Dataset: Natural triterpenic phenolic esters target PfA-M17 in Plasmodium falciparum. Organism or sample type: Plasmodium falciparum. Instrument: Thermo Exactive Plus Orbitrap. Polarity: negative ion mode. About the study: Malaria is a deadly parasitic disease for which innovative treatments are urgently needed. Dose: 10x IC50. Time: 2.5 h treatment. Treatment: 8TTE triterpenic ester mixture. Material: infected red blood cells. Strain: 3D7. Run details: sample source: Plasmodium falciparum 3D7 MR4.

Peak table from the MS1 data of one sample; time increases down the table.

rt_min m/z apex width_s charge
20.47 389.243 3.8e5 5 -
20.48 425.337 3.7e6 5 1
20.48 467.311 1.1e6 8 1
20.48 474.389 8.5e5 7 1
20.48 764.541 6.2e5 68 -
20.48 427.235 5.4e5 5 -
20.49 414.296 2.1e6 7 1
20.49 455.420 1.6e6 10 1
20.49 371.326 8.9e5 5 1
20.49 706.535 7.5e5 4 1
20.49 320.198 6.5e5 4 -
20.49 694.535 6.3e5 4 -
20.49 445.276 5.8e5 5 -
20.49 428.263 5.5e5 51 -
20.49 402.265 5.4e5 5 -
20.49 475.316 4.7e5 10 -
20.49 755.623 4.1e5 4 -
20.49 414.368 3.9e5 6 -
20.50 365.279 4.0e6 6 1
20.50 446.272 1.3e6 5 1
20.50 401.256 1.1e6 7 -
20.50 640.488 7.5e5 4 1
20.50 447.321 4.8e5 6 -
20.50 387.248 3.8e5 5 -
20.50 710.530 5.3e5 5 -
20.50 305.174 4.8e5 4 -
20.51 479.311 8.0e5 52 1
20.51 471.341 6.0e5 9 -
20.51 346.237 5.8e5 5 -
20.51 447.306 5.8e5 7 -
20.52 256.191 1.0e6 6 -
20.52 535.373 5.9e5 6 -
20.52 271.227 4.5e5 6 -
20.54 300.217 1.6e6 5 1
20.54 389.279 1.1e6 7 1
20.54 265.227 4.8e5 6 -
20.55 346.258 4.0e6 6 1
20.55 526.456 1.1e6 12 -
20.55 477.331 8.2e5 14 1
20.55 366.263 7.5e5 15 -
20.55 402.284 4.2e5 12 -
20.55 480.342 4.2e5 23 -
20.56 416.264 1.4e6 8 1
20.56 262.180 1.4e6 5 1
20.56 481.399 1.1e6 19 -
20.56 451.352 9.3e5 8 1
20.56 333.238 5.3e5 5 -
20.57 454.327 8.8e5 7 1
20.57 377.256 7.1e5 7 -
20.57 491.347 5.9e5 11 1
20.57 327.264 5.1e5 7 -
20.58 341.279 2.8e6 6 1
20.59 269.222 2.9e6 7 1
20.59 322.237 1.1e6 10 -
20.59 461.321 5.0e5 5 -
20.60 523.373 4.1e6 5 1
20.60 370.258 2.5e6 6 1
20.60 453.332 2.2e6 20 1
20.60 392.243 8.6e5 5 1
20.60 422.309 6.1e5 10 -
20.60 316.248 5.4e5 5 -
20.61 430.279 4.2e6 5 1
20.61 383.290 2.6e6 14 1
20.61 484.410 1.9e6 7 1
20.61 309.173 1.4e6 4 1
20.61 476.384 1.2e6 6 1
20.61 403.235 9.9e5 7 1
20.61 440.311 7.7e5 5 -
20.61 331.238 6.6e5 6 -
20.61 498.425 6.3e5 21 -
20.61 368.262 6.2e5 6 -
20.62 389.256 2.9e6 5 1
20.62 449.300 2.0e6 5 1
20.62 252.159 1.5e6 5 1
20.62 307.238 1.2e6 6 1
20.62 443.311 7.1e5 9 -
20.62 511.373 6.5e5 19 1
20.62 333.253 5.6e5 16 -
20.63 321.253 8.2e5 5 -
20.63 447.358 5.8e5 11 -
20.64 348.253 2.5e6 7 1
20.64 459.298 9.8e5 13 1
20.65 414.332 3.5e6 6 1
20.65 361.261 2.8e6 4 1
20.65 352.248 2.0e6 11 1
20.65 354.311 1.9e6 5 1
20.65 390.288 1.4e6 4 -
20.65 388.224 1.2e6 5 1
20.65 392.285 4.3e5 5 -
20.65 473.321 4.1e5 25 -
20.65 357.274 2.6e6 11 1
20.65 264.196 1.4e6 7 1
20.65 413.336 7.4e5 6 -
20.65 440.300 7.4e5 5 -
20.65 279.162 4.8e5 4 -
20.65 608.487 4.3e5 4 -
20.66 386.290 4.1e6 6 1
20.66 415.352 9.3e5 10 1
20.66 317.249 7.3e5 10 -
20.67 445.305 1.0e6 11 1
20.67 306.242 5.0e5 10 -
20.67 457.399 4.8e5 11 -
20.68 452.384 1.4e6 6 1
20.68 440.319 8.1e5 16 -
20.69 390.264 1.6e6 5 1
20.71 357.238 2.2e6 5 1
20.71 311.167 1.9e6 8 1
20.71 419.290 1.6e6 27 1
20.71 373.269 9.6e5 14 1
20.71 379.295 8.0e5 19 1
20.71 742.556 5.7e5 4 -
20.71 406.235 5.5e5 5 -
20.72 433.307 3.1e6 5 1
20.72 258.206 1.4e6 5 1
20.72 477.314 1.3e6 5 1
20.72 379.259 1.3e6 6 1
20.72 407.267 9.7e5 6 -
20.72 743.587 8.9e5 4 1
20.72 439.279 8.7e5 6 1
20.72 432.311 7.0e5 4 -
20.72 476.317 6.2e5 5 -
20.74 400.324 9.6e5 15 -
20.74 466.363 8.9e5 6 1
20.75 283.263 1.6e6 13 1
20.75 353.199 6.9e5 5 -
20.75 424.305 3.8e5 12 -
20.76 335.241 4.7e5 6 -
20.78 399.321 4.0e6 15 -
20.78 397.305 3.5e6 12 1
20.78 449.300 3.2e6 5 1
20.78 403.295 1.7e6 8 1
20.78 424.342 1.0e6 8 1
20.78 293.186 6.5e5 5 -
20.78 485.277 6.2e5 4 -
20.78 656.519 6.2e5 4 1
20.78 412.288 6.1e5 12 -
20.78 431.302 4.6e5 7 -
20.78 449.337 4.6e5 12 -
20.78 323.269 3.8e5 25 -
20.79 373.261 9.4e5 8 1
20.79 638.509 6.7e5 5 1
20.80 346.239 2.4e6 4 1
20.80 390.246 1.7e6 5 -
20.80 569.451 6.8e5 4 1
20.80 373.305 5.0e5 7 -
20.80 708.550 4.0e5 4 -
20.80 413.373 9.3e5 10 1
20.80 414.284 9.2e5 12 1
20.80 380.279 8.9e5 8 1
20.80 389.250 8.0e5 5 -
20.80 622.514 5.2e5 5 -
20.80 792.572 4.2e5 70 -
20.81 387.285 1.7e6 7 1
20.81 355.295 1.5e6 6 -
20.81 696.586 6.5e5 4 1
20.81 327.264 6.0e5 15 -
20.81 706.535 4.5e5 4 1
20.81 320.258 3.9e5 6 -
20.82 411.357 4.0e6 6 1
20.82 481.326 2.5e6 6 1
20.82 455.347 1.3e6 14 1
20.82 447.334 1.3e6 6 1
20.82 391.272 7.0e5 7 -
20.82 397.225 4.1e5 4 -
20.83 269.222 1.3e6 4 -
20.83 392.243 1.1e6 6 1
20.83 324.253 8.8e5 7 1
20.83 568.467 7.2e5 7 1
20.83 457.282 6.7e5 6 -
20.83 653.519 5.7e5 4 1
20.84 438.357 3.0e6 8 1
20.84 337.285 1.9e6 12 1
20.84 445.305 1.4e6 5 1
20.84 536.405 3.8e5 13 -
20.85 456.342 6.0e5 8 -
20.85 705.550 5.9e5 4 1
20.86 412.269 4.1e6 5 1
20.86 404.267 1.2e6 4 -
20.86 695.602 4.8e5 5 1
20.87 567.483 3.1e6 4 1
20.87 652.535 1.9e6 4 1
20.87 451.316 1.4e6 29 1
20.87 389.262 1.4e6 5 -
20.87 344.258 1.3e6 5 -
20.87 319.214 8.0e5 5 -
20.87 388.266 7.6e5 5 -
20.87 477.368 4.4e5 24 -
20.88 334.285 8.2e5 7 1
20.88 369.311 6.5e5 13 -
20.88 458.314 5.7e5 9 -
20.88 655.535 5.2e5 4 -
20.88 510.389 4.8e5 8 -
20.88 438.332 4.5e5 8 -
20.88 512.404 4.4e5 7 -
20.88 566.451 4.3e5 7 -
20.88 284.236 3.9e5 4 -
20.89 453.332 3.1e6 7 1
20.89 407.326 2.7e6 8 1
20.89 691.571 1.2e6 5 1
20.89 482.358 8.8e5 9 1
